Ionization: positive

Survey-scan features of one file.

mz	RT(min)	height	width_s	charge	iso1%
170.101	16.14	1.4e1	5	-	-
669.619	16.14	1.3e1	5	-	-
124.090	16.14	1.1e1	6	-	-
149.027	16.14	1.1e1	7	-	-
658.643	16.15	2.2e1	10	-	-
530.469	16.15	9.1e0	4	-	-
301.294	16.16	5.2e1	3	-	-
579.568	16.16	3.0e1	7	-	-
182.194	16.16	2.9e1	4	-	-
113.020	16.16	1.8e1	10	-	-
600.548	16.16	1.7e1	3	-	-
563.527	16.16	1.7e1	4	-	-
518.465	16.16	1.3e1	4	-	-
301.297	16.17	4.3e1	5	-	-
582.595	16.17	3.7e1	10	-	-
228.199	16.17	2.9e1	4	-	-
588.559	16.17	2.8e1	4	-	-
546.500	16.17	2.5e1	6	-	-
413.267	16.17	2.2e1	3	-	-
539.535	16.17	1.6e1	6	-	-
576.555	16.18	3.9e1	14	-	-
111.523	16.18	2.9e1	9	-	-
676.686	16.18	2.1e1	4	-	-
508.483	16.18	2.1e1	5	-	-
589.554	16.18	2.0e1	11	-	-
352.323	16.18	1.7e1	4	-	-
619.617	16.18	1.7e1	4	-	-
156.139	16.18	1.2e1	4	-	-
603.573	16.18	2.5e1	7	-	-
670.624	16.18	2.0e1	5	-	-
597.618	16.18	1.6e1	6	-	-
604.581	16.19	4.8e1	16	-	-
605.566	16.19	2.3e1	9	-	-
482.473	16.19	1.4e1	5	-	-
607.600	16.20	3.2e1	7	-	-
406.330	16.20	2.9e1	5	-	-
561.532	16.20	1.4e1	5	-	-
562.544	16.21	3.3e1	10	-	-
580.586	16.22	4.2e1	12	-	-
184.990	16.22	3.9e1	10	-	-
621.626	16.22	2.6e1	4	-	-
577.528	16.22	2.4e1	4	-	-
570.598	16.22	1.9e1	5	-	-
521.494	16.22	1.7e1	7	-	-
641.588	16.22	1.6e1	5	-	-
575.534	16.22	1.5e1	3	-	-
655.601	16.22	1.5e1	5	-	-
734.690	16.22	1.3e1	4	-	-
110.018	16.22	1.0e1	4	-	-
590.563	16.23	3.8e1	4	-	-
618.608	16.23	3.6e1	4	-	-
628.592	16.23	2.2e1	4	-	-
646.618	16.24	2.6e1	4	-	-
569.589	16.24	1.7e1	6	-	-
583.599	16.24	1.3e1	4	-	-
484.487	16.24	1.0e1	5	-	-
634.640	16.24	4.1e1	7	-	-
622.639	16.24	3.9e1	4	-	-
141.985	16.24	2.8e1	5	-	-
674.648	16.24	2.1e1	5	-	-
223.992	16.24	1.8e1	4	-	-
556.586	16.24	1.8e1	4	-	-
443.329	16.24	1.8e1	5	-	-
656.236	16.25	5.3e1	3	1	63
594.596	16.25	4.8e1	10	-	-
566.577	16.25	3.9e1	9	-	-
616.578	16.25	3.0e1	8	-	-
631.598	16.25	2.4e1	4	-	-
600.560	16.25	2.2e1	3	-	-
512.517	16.25	2.0e1	5	-	-
686.654	16.25	1.6e1	6	-	-
564.555	16.26	4.3e1	17	-	-
632.620	16.26	3.8e1	14	-	-
536.514	16.26	2.1e1	4	-	-
659.628	16.26	1.8e1	8	-	-
665.643	16.26	1.6e1	4	-	-
101.507	16.26	7.1e0	4	-	-
596.609	16.27	3.5e1	7	-	-
664.681	16.27	3.0e1	5	-	-
670.639	16.27	2.0e1	10	-	-
656.603	16.27	1.6e1	7	-	-
559.492	16.27	1.3e1	3	-	-
611.175	16.27	1.2e1	4	-	-
621.611	16.28	2.2e1	8	-	-
112.521	16.28	1.5e1	3	-	-
521.475	16.28	1.4e1	3	-	-
320.301	16.28	1.1e1	3	-	-
519.476	16.29	1.1e1	3	-	-
385.291	16.29	9.1e0	5	-	-
105.957	16.29	1.3e1	4	-	-
551.528	16.30	2.2e1	9	-	-
643.587	16.30	1.9e1	3	-	-
719.727	16.30	6.1e0	3	-	-
650.657	16.31	3.1e1	6	-	-
619.610	16.31	2.6e1	5	-	-
111.520	16.31	2.5e1	5	-	-
581.579	16.31	2.4e1	7	-	-
638.659	16.31	2.0e1	5	-	-
617.591	16.31	1.9e1	4	-	-
700.663	16.31	1.6e1	4	-	-
586.536	16.31	1.6e1	8	-	-
433.237	16.31	8.1e0	5	-	-
927.253	16.32	2.0e1	6	-	-
391.281	16.32	1.4e1	5	-	-
613.529	16.33	1.4e1	8	-	-
223.996	16.33	1.3e1	10	-	-
569.481	16.33	7.1e0	3	-	-
620.609	16.34	3.7e1	7	-	-
243.893	16.34	2.9e1	4	-	-
534.513	16.34	2.2e1	4	-	-
583.615	16.34	1.3e1	4	-	-
113.015	16.34	1.0e1	8	-	-
594.604	16.35	4.2e1	6	-	-
273.172	16.35	3.1e1	14	-	-
662.666	16.35	2.7e1	5	-	-
676.659	16.35	2.7e1	7	-	-
562.524	16.35	2.7e1	6	-	-
674.664	16.35	2.7e1	6	-	-
600.548	16.35	1.8e1	4	-	-
678.691	16.35	1.8e1	4	-	-
544.488	16.35	1.6e1	6	-	-
744.712	16.35	1.1e1	3	-	-
142.101	16.35	9.7e0	5	-	-
552.553	16.36	4.1e1	19	-	-
568.586	16.36	3.5e1	7	-	-
590.563	16.36	3.4e1	11	-	-
607.595	16.36	3.2e1	7	-	-
648.645	16.36	3.1e1	11	-	-
624.642	16.36	2.9e1	6	-	-
611.196	16.37	4.3e1	3	-	-
634.629	16.37	4.1e1	10	-	-
602.567	16.37	2.9e1	3	-	-
603.567	16.37	2.5e1	12	-	-
629.580	16.37	1.7e1	6	-	-
215.124	16.37	1.6e1	5	-	-
105.959	16.37	1.5e1	5	-	-
547.512	16.37	1.3e1	8	-	-
658.624	16.38	2.5e1	7	-	-
520.494	16.38	1.9e1	4	-	-
487.377	16.38	1.4e1	4	-	-
533.488	16.38	1.4e1	8	-	-
170.100	16.38	1.3e1	8	-	-
757.690	16.38	6.1e0	3	-	-
103.960	16.39	3.1e1	12	-	-
647.616	16.39	2.2e1	3	-	-
615.162	16.39	1.0e1	5	-	-
592.583	16.40	4.8e1	20	-	-
622.624	16.40	4.3e1	8	-	-
652.675	16.40	2.9e1	5	-	-
548.522	16.40	2.0e1	5	-	-
626.199	16.40	1.3e1	7	-	-
716.707	16.40	1.1e1	5	-	-
666.364	16.40	2.9e1	3	-	-
664.666	16.40	2.6e1	8	-	-
406.332	16.40	1.8e1	5	-	-
102.097	16.40	1.0e1	4	-	-
735.736	16.40	7.1e0	3	-	-
643.293	16.41	5.0e1	3	-	-
636.642	16.41	3.5e1	7	-	-
644.305	16.41	1.6e1	4	-	-
584.521	16.41	1.4e1	4	-	-
506.486	16.41	1.3e1	6	-	-
136.023	16.41	1.2e1	5	-	-
637.315	16.41	1.2e1	4	-	-
171.149	16.41	1.2e1	7	-	-
620.620	16.42	4.1e1	6	-	-
646.627	16.43	3.5e1	5	-	-
102.080	16.43	2.0e1	5	-	-
540.558	16.43	2.0e1	5	-	-
688.683	16.43	2.0e1	5	-	-
548.512	16.43	2.0e1	5	-	-
112.520	16.43	9.7e0	14	-	-
286.907	16.43	8.2e0	6	-	-
663.643	16.44	2.0e1	2	-	-
611.198	16.45	5.1e1	4	-	-
576.559	16.45	2.8e1	5	-	-
635.634	16.45	2.4e1	6	-	-
595.578	16.45	2.3e1	4	-	-
633.612	16.45	2.2e1	5	-	-
619.607	16.45	2.2e1	9	-	-
589.541	16.45	2.0e1	4	-	-
659.610	16.45	1.8e1	5	-	-
689.697	16.45	1.0e1	4	-	-
468.442	16.45	6.1e0	5	-	-
606.595	16.46	5.0e1	6	-	-
102.131	16.46	3.1e1	8	-	-
273.169	16.46	2.7e1	7	-	-
669.604	16.46	1.5e1	5	-	-
142.095	16.46	1.2e1	2	-	-
732.732	16.46	1.0e1	3	-	-
581.587	16.46	2.0e1	3	-	-
243.894	16.46	1.7e1	4	-	-
524.506	16.46	1.5e1	4	-	-
111.523	16.46	1.4e1	3	-	-
586.548	16.46	1.2e1	5	-	-
112.085	16.46	1.1e1	5	-	-
709.652	16.46	9.6e0	4	-	-
566.572	16.47	3.8e1	5	-	-
550.540	16.47	2.8e1	7	-	-
215.130	16.47	1.5e1	6	-	-
